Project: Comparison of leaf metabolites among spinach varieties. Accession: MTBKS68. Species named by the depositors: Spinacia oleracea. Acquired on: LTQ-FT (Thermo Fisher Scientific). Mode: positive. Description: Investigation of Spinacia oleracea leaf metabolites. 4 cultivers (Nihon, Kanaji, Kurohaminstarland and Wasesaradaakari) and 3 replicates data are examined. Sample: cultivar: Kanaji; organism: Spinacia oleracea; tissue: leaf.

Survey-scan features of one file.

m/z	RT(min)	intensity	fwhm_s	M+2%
1495.704	27.35	1.5e4	36	-
376.045	27.35	1.2e4	21	-
706.453	27.39	3.5e4	13	-
776.997	27.39	2.2e4	11	-
394.318	27.39	1.4e4	27	-
266.232	27.42	3.7e4	26	-
378.031	27.42	2.0e4	40	-
811.448	27.47	1.5e4	9	-
892.544	27.47	6.3e3	9	-
142.097	27.51	3.0e4	31	-
224.185	27.51	1.6e4	44	-
758.570	27.54	7.3e3	35	-
612.266	27.58	4.6e4	9	-
591.753	27.58	4.1e4	7	-
249.206	27.58	1.7e4	66	-
1019.956	27.61	2.6e4	29	-
793.412	27.61	2.2e4	37	-
198.185	27.61	1.1e4	41	-
649.519	27.65	4.3e4	25	-
649.337	27.65	4.2e4	12	-
892.712	27.65	3.7e4	27	-
793.634	27.65	3.1e4	23	-
649.701	27.65	2.4e4	41	-
609.264	27.65	1.3e4	25	-
649.395	27.70	4.2e4	12	-
649.611	27.70	3.8e4	50	-
1020.099	27.70	3.2e4	14	-
892.587	27.70	2.7e4	29	-
595.477	27.70	2.7e4	41	-
892.838	27.70	2.4e4	16	-
1019.813	27.70	2.3e4	14	-
1020.243	27.70	2.2e4	20	-
793.522	27.74	4.1e4	32	-
714.571	27.74	3.9e4	27	-
892.462	27.74	2.8e4	21	-
376.032	27.74	2.1e4	33	-
793.856	27.74	1.9e4	32	-
714.069	27.77	2.3e4	30	-
793.967	27.77	2.1e4	30	-
235.182	27.77	1.6e4	45	-
